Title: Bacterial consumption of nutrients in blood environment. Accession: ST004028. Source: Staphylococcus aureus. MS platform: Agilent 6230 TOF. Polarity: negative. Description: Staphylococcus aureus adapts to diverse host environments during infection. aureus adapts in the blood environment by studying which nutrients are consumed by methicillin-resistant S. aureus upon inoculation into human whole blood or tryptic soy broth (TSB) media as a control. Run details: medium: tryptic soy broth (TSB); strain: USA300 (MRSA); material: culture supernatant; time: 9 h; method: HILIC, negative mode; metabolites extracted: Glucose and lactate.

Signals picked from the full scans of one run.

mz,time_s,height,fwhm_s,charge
353.009,627,1.2e4,43,-
279.081,627,9.9e3,23,-
186.001,627,8.5e3,48,-
330.077,628,4.8e4,21,1
155.011,628,2.7e4,65,-
411.056,628,9.9e3,56,1
403.176,628,7.4e3,7,-
268.034,628,6.6e3,14,-
296.052,629,1.3e4,8,-
160.914,629,7.0e3,89,-
201.063,629,5.7e3,20,-
454.183,630,3.1e4,17,1
376.166,630,1.9e4,20,-
555.131,630,7.6e3,72,1
1021.621,630,7.1e3,8,-
296.979,630,6.8e3,66,-
578.283,630,5.6e3,12,-
414.997,630,5.2e3,42,-
194.101,632,1.4e4,20,-
174.044,632,9.7e3,18,-
595.143,632,9.4e3,14,1
378.162,632,8.7e3,14,-
254.058,632,8.5e3,20,-
485.199,632,7.2e3,12,-
176.042,632,6.5e3,19,-
329.151,632,5.6e3,15,-
386.193,633,5.7e3,17,-
252.061,634,2.1e4,20,-
1037.994,634,6.0e3,36,-
184.073,635,1.0e4,19,-
393.151,636,3.2e4,9,1
631.250,636,2.0e4,8,1
432.136,636,7.5e3,10,1
461.140,636,7.3e3,8,-
507.147,636,7.3e3,7,-
591.281,636,5.8e3,10,1
160.841,637,1.2e4,56,-
391.156,637,8.0e3,9,-
319.125,637,6.1e3,10,-
398.123,638,1.6e4,11,1
353.182,638,1.0e4,9,1
741.324,638,9.2e3,10,1
698.286,638,7.3e3,12,-
676.305,639,4.6e4,9,1
362.145,639,2.9e4,12,1
734.264,639,1.1e4,9,1
296.097,640,4.7e4,9,-
600.243,640,5.7e3,12,1
250.093,641,3.7e4,9,-
571.130,641,1.6e4,8,1
665.301,641,1.4e4,10,1
251.093,641,9.8e3,24,-
609.158,641,6.6e3,8,-
618.672,641,5.8e3,99,2
309.154,643,9.4e3,10,-
1021.625,643,6.6e3,6,-
406.149,645,9.7e3,10,-
441.209,645,5.8e3,13,-
566.257,646,1.1e4,7,-
270.954,646,6.4e3,52,-
568.213,647,2.9e4,6,1
770.338,647,1.4e4,6,-
705.331,647,1.0e4,7,-
590.195,647,9.3e3,7,-
350.103,647,6.4e3,8,-
945.416,648,1.4e4,7,1
407.166,648,1.0e4,31,-
486.187,648,7.2e3,8,-
967.397,649,2.6e4,7,1
368.075,649,6.0e3,8,-
310.114,650,3.0e4,7,1
264.109,650,2.6e4,7,-
297.101,650,2.1e4,6,-
513.222,650,1.7e4,7,1
535.206,650,1.1e4,6,-
333.083,650,8.5e3,7,-
557.185,650,7.5e3,8,-
355.061,650,6.8e3,9,-
358.046,650,6.1e3,14,-
560.169,650,5.8e3,8,-
768.895,651,1.1e4,9,2
365.093,651,6.9e3,6,-
420.164,653,1.9e4,7,1
479.228,653,1.6e4,7,1
355.122,654,2.1e4,7,-
720.300,654,1.3e4,10,1
818.407,656,4.2e4,6,1
648.296,656,3.5e4,6,1
840.388,656,2.3e4,6,1
706.256,656,1.3e4,7,1
716.283,656,1.3e4,6,1
678.276,656,1.2e4,7,1
774.243,656,1.0e4,6,-
670.278,656,9.7e3,7,1
1183.607,656,8.5e3,5,1
696.229,656,8.0e3,6,-
784.272,656,7.3e3,6,1
898.346,656,6.8e3,7,-
764.214,656,5.6e3,7,-
686.257,658,7.7e3,9,2
351.082,658,7.4e3,10,-
697.239,658,7.2e3,9,2
293.119,658,7.0e3,9,-
291.121,659,2.3e4,6,-
493.243,659,8.7e3,7,-
571.131,659,6.8e3,7,-
369.137,660,1.6e4,6,-
422.168,660,1.4e4,21,-
756.267,660,5.9e3,8,-
249.962,661,2.5e4,95,1
500.183,661,1.3e4,13,1
270.954,661,6.7e3,25,-
111.870,661,6.5e3,11,-
103.975,661,6.2e3,26,-
566.999,661,5.7e3,96,-
239.088,662,3.1e4,113,-
375.065,662,1.5e4,27,-
363.037,662,1.4e4,103,-
441.053,662,1.3e4,104,-
238.930,662,1.0e4,91,-
509.040,662,8.9e3,37,-
351.086,662,7.4e3,8,-
130.956,663,1.9e4,76,-
651.345,663,1.6e4,6,1
154.972,663,1.3e4,87,-
353.008,663,9.2e3,38,-
238.984,663,6.7e3,34,-
577.028,663,6.4e3,23,-
365.034,663,5.9e3,34,-
204.969,664,1.3e4,86,-
316.947,664,8.5e3,94,-
126.954,664,6.6e3,28,-
431.024,665,1.2e4,99,-
499.010,665,8.3e3,96,-
121.943,665,8.0e3,28,-
298.049,665,6.7e3,78,-
335.061,666,1.8e4,78,-
172.940,667,3.4e4,37,-
119.946,667,2.1e4,38,-
550.261,668,1.4e4,6,1
651.241,668,7.5e3,6,-
307.079,668,6.2e3,20,-
63.982,668,6.0e3,64,-
681.358,668,5.3e3,5,-
629.260,669,1.5e4,6,-
296.052,669,1.4e4,34,-
162.838,669,1.3e4,54,-
499.171,669,9.9e3,65,-
351.096,669,9.3e3,6,-
1021.659,669,6.5e3,10,-
315.130,669,5.4e3,7,-
414.998,669,5.3e3,25,-
667.340,670,1.1e4,5,1
98.957,670,9.8e3,57,-
374.906,670,5.9e3,91,-
140.985,671,3.2e4,104,-
547.119,671,8.4e3,5,-
375.147,671,6.3e3,7,-
153.973,671,6.2e3,25,-
164.946,672,2.7e4,61,-
104.953,672,2.6e4,96,-
357.041,672,1.4e4,73,-
466.269,672,1.0e4,5,-
291.165,672,6.4e3,5,-
958.971,673,2.3e4,140,-
90.136,673,8.5e3,20,-
232.934,673,8.0e3,29,-
306.918,674,8.3e3,92,-
744.336,674,5.9e3,7,-
245.124,676,9.6e3,4,-
463.196,676,9.4e3,6,-
1037.992,676,6.9e3,16,-
319.065,676,6.4e3,6,-
290.109,678,2.4e4,5,-
228.116,678,1.2e4,4,-
1044.485,678,5.7e3,4,-
293.101,679,2.5e4,7,-
316.114,679,1.5e4,8,-
371.123,679,1.4e4,8,-
352.092,679,1.1e4,6,-
212.020,679,5.8e3,12,-
375.151,680,2.7e4,5,-
257.124,680,1.6e4,9,-
501.246,680,1.5e4,4,-
695.299,680,1.4e4,3,-
335.153,680,8.6e3,13,-
762.350,680,7.7e3,5,-
260.123,680,7.1e3,8,-
800.498,680,5.8e3,4,-
283.104,681,4.5e4,5,-
505.243,681,3.8e4,5,1
629.309,681,3.5e4,4,1
373.207,681,2.4e4,5,-
396.188,681,2.1e4,5,-
590.332,681,1.2e4,5,-
407.235,681,7.7e3,7,-
430.223,681,7.3e3,6,-
402.192,681,7.0e3,10,-
737.387,681,5.7e3,4,-
455.216,681,5.5e3,9,-
736.387,681,5.4e3,5,-
453.210,682,4.3e4,5,-
591.283,682,1.9e4,4,-
705.375,682,1.5e4,4,-
803.419,682,1.5e4,5,-
535.297,682,1.1e4,4,-
480.212,682,1.0e4,8,-
359.193,682,8.0e3,6,-
744.437,682,7.5e3,5,-
758.449,682,6.2e3,4,-
340.196,682,6.0e3,5,-
673.400,683,2.8e4,3,-
380.228,683,2.5e4,5,-
485.226,683,2.3e4,4,-
684.383,683,2.1e4,5,1
512.317,683,1.8e4,4,1
301.129,683,1.8e4,8,-
471.242,683,1.7e4,4,-
224.103,683,1.6e4,4,-
526.333,683,1.2e4,5,-
768.342,683,7.9e3,8,-
798.377,683,7.2e3,5,-
371.264,683,7.1e3,4,-
693.369,683,6.4e3,4,-
502.284,684,3.5e4,7,1
746.355,684,3.1e4,7,1
1096.668,684,2.5e4,4,1
350.155,684,2.4e4,9,-
553.369,684,2.0e4,4,-
748.444,684,1.9e4,5,-
922.553,684,1.8e4,5,-
920.465,684,1.8e4,6,1
812.432,684,1.4e4,8,1
357.249,684,1.3e4,9,-
720.354,684,1.1e4,9,-
770.428,684,1.1e4,4,-
546.249,684,9.8e3,8,-
642.326,684,9.2e3,5,-
751.386,684,8.3e3,5,-
710.317,684,7.9e3,4,-
632.299,684,7.5e3,7,-
894.465,684,7.3e3,6,-
858.490,684,6.5e3,4,-
633.365,684,6.4e3,5,-
1116.561,684,6.2e3,5,-
942.448,684,6.2e3,6,1
90.127,684,6.0e3,7,-
834.419,684,5.3e3,6,-
872.487,684,5.3e3,5,-
676.392,685,3.0e4,7,1
640.401,685,1.2e4,7,1
367.124,685,1.1e4,8,-
331.113,686,4.3e4,8,1
520.287,686,3.6e4,6,-
675.383,686,1.8e4,9,-
731.414,686,1.6e4,9,1
698.376,686,1.1e4,7,1
393.219,687,4.7e4,9,-
695.438,687,4.0e4,7,1
366.213,687,3.8e4,7,1
543.308,687,2.5e4,8,-
222.048,687,1.9e4,12,-
585.314,687,1.7e4,10,-
414.143,687,1.5e4,11,-
437.185,687,1.5e4,7,-
579.287,687,1.3e4,7,1
560.298,687,1.2e4,6,-
619.299,687,8.0e3,7,-
239.038,687,7.9e3,5,-
753.398,687,6.6e3,10,1
739.402,687,6.5e3,7,-
271.071,687,6.2e3,9,-
445.190,687,5.6e3,7,-
383.191,688,4.6e4,10,1
369.197,688,4.2e4,8,1
219.108,688,1.9e4,9,-
717.419,688,1.3e4,6,1
565.294,688,1.1e4,10,-
231.061,688,1.0e4,8,-
544.305,688,8.0e3,5,-
718.306,688,7.6e3,4,-
427.161,688,6.1e3,6,-
615.265,688,5.2e3,6,-
209.080,689,4.6e4,10,1
285.101,689,2.5e4,6,-
401.089,689,1.9e4,8,-
414.259,689,1.7e4,8,-
323.074,689,9.4e3,7,-
245.056,689,6.6e3,8,-
601.272,689,5.2e3,11,-
338.182,690,4.3e4,10,1
368.192,690,2.9e4,9,-
394.157,690,2.7e4,7,-
531.278,690,2.7e4,4,-
411.201,690,2.4e4,11,1
645.369,690,2.2e4,5,-
661.367,690,1.9e4,7,-
131.082,690,1.3e4,6,-
432.291,690,1.1e4,4,-
610.389,690,8.2e3,6,-
447.180,690,8.1e3,14,-
247.129,690,6.7e3,5,-
294.157,691,4.2e4,4,-
352.197,691,4.1e4,5,-
260.124,691,3.9e4,6,-
373.204,691,3.8e4,5,-
688.371,691,3.4e4,5,1
283.104,691,3.0e4,6,-
669.343,691,2.9e4,4,1
454.300,691,2.6e4,6,1
473.221,691,2.4e4,4,-
634.308,691,1.9e4,4,-
355.083,691,1.8e4,6,-
515.315,691,1.7e4,5,-
793.448,691,1.6e4,4,-
443.210,691,1.6e4,7,-
519.298,691,1.4e4,4,-
455.223,691,1.3e4,4,-
711.406,691,1.2e4,4,-
1055.608,691,1.1e4,5,-
597.326,691,9.1e3,4,-
516.228,691,6.8e3,5,-
494.269,691,6.5e3,7,-
687.392,691,6.1e3,6,-
564.306,691,5.9e3,7,-
1022.453,691,5.3e3,5,-
429.196,692,4.3e4,5,-
617.312,692,3.7e4,5,1
329.217,692,3.7e4,7,1
644.341,692,3.2e4,8,-
339.091,692,3.2e4,6,-
351.179,692,2.4e4,16,-
425.213,692,2.4e4,7,-
459.206,692,2.4e4,7,-
463.262,692,2.1e4,13,-
656.381,692,1.9e4,7,1
482.251,692,1.9e4,7,-
379.208,692,1.4e4,4,-
607.291,692,1.4e4,7,1
389.215,692,1.3e4,7,-
367.122,692,1.3e4,3,-
672.367,692,1.3e4,4,1
510.260,692,1.2e4,6,-
583.313,692,1.1e4,9,-
572.329,692,1.0e4,4,-
430.235,692,1.0e4,12,-
512.239,692,1.0e4,9,-
553.296,692,9.5e3,7,-
276.139,692,9.2e3,5,-
485.302,692,9.0e3,6,-
525.336,692,8.7e3,7,-
457.226,692,8.4e3,4,-
409.213,692,7.8e3,9,-
529.317,692,7.7e3,5,-
470.261,692,7.0e3,7,-
762.412,692,6.2e3,7,-
600.354,692,6.0e3,7,-
343.234,693,2.7e4,6,-
713.402,693,2.4e4,6,1
558.322,693,2.0e4,8,-
612.369,693,1.8e4,5,-
463.195,693,1.6e4,6,-
159.979,693,1.2e4,6,-
160.976,693,8.6e3,6,-
626.375,693,8.0e3,5,-
148.949,693,7.6e3,5,-
590.307,693,7.5e3,11,-
505.276,693,7.2e3,5,-
573.313,693,6.4e3,12,-
280.141,694,4.5e4,7,-
340.160,694,2.9e4,8,-
571.299,694,1.9e4,4,-
504.246,694,1.7e4,5,-
282.138,694,1.6e4,5,-
578.282,694,1.4e4,5,-
631.355,694,1.4e4,7,-
375.064,694,9.2e3,22,-
329.139,694,9.1e3,5,-
263.072,694,9.1e3,4,-
767.446,694,8.0e3,4,-
439.213,694,7.0e3,8,-
987.498,694,6.9e3,8,-
732.399,694,6.4e3,6,-
400.176,695,3.6e4,9,-
624.279,695,3.2e4,6,-
459.276,695,2.6e4,5,-
575.272,695,2.2e4,4,-
327.065,695,2.1e4,6,-
312.153,695,2.0e4,5,-
84.008,695,1.8e4,27,-
402.173,695,1.2e4,7,-
729.402,695,1.2e4,5,1
678.373,695,1.0e4,4,-
625.290,695,9.4e3,5,-
302.127,695,9.1e3,5,-
215.138,695,8.5e3,4,-
582.356,695,8.3e3,13,-
579.277,695,7.8e3,5,-
627.363,695,7.3e3,4,-
576.286,695,7.1e3,11,-
